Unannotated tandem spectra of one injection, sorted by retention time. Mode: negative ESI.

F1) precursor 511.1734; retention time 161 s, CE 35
large | 89.946; 97.093; 102.956; 113.058; 170.130; 238.803; 238.870; 238.931; 306.919; 314.764; 315.060; 333.072; 465.168; 493.312

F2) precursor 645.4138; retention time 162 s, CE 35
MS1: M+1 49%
large | 87.008; 449.340; 542.374; 557.398
small | 139.955; 141.840; 174.956; 304.912; 336.831; 418.322; 448.333; 473.419

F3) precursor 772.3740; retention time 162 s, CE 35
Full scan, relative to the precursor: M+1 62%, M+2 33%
large | 90.047; 94.919; 100.933; 115.920; 128.019; 144.961; 158.975; 192.188; 193.236; 320.716; 393.914; 436.722; 462.284; 498.457; 594.381

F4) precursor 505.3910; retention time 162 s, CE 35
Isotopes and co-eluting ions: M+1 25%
large | 505.391
small | 96.959; 164.926; 199.795; 442.874

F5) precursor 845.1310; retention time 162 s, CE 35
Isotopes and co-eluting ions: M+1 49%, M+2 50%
large | 91.106; 100.933; 115.920; 118.097; 138.148; 158.975; 202.955; 255.298; 266.947; 278.289; 433.928; 624.312

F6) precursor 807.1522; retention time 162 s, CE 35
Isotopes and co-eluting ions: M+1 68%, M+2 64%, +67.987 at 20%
large | 149.008; 165.040; 208.147; 223.027; 262.137; 299.024; 424.419; 562.134; 578.999; 601.668; 631.454; 713.066

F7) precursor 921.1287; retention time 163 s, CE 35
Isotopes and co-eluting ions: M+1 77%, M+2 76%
large | 100.933; 103.103; 104.067; 115.920; 127.075; 158.974; 167.080; 177.108; 236.978; 409.693; 455.975; 672.207; 686.241; 880.178

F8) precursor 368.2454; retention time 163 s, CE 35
large | 114.951; 156.998; 181.033; 193.005; 199.045; 224.076; 264.034; 268.066; 296.097; 324.092
small | 134.853; 318.196; 336.229; 348.285

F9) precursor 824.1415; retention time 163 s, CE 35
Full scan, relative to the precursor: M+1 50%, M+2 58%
large | 94.909; 99.016; 107.023; 120.953; 136.152; 145.039; 147.013; 213.820; 258.737; 287.972; 342.790; 354.799; 358.871; 559.611; 685.714; 718.124

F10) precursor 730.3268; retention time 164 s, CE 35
large | 97.998; 100.934; 101.968; 115.920; 158.975; 256.244; 292.054; 314.129; 462.288; 546.327; 552.337; 594.384; 622.816; 684.437

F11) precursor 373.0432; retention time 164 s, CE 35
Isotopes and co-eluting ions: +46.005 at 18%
large | 103.019; 174.955; 226.198; 265.209; 276.911; 304.913; 306.939; 315.120; 327.289; 357.012

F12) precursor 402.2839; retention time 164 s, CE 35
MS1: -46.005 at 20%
large | 71.013; 91.031; 129.975; 141.108; 252.934; 254.247; 326.268; 397.726

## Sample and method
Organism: Homo sapiens
Acquired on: Obitrap ID-X Tribrid
Method: HILIC, negative ESI, metabolomics
Decomposition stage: Skeletonised
Clinical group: deceased body donor
Material: tibial bone
Time: 790 days post-mortem
Title: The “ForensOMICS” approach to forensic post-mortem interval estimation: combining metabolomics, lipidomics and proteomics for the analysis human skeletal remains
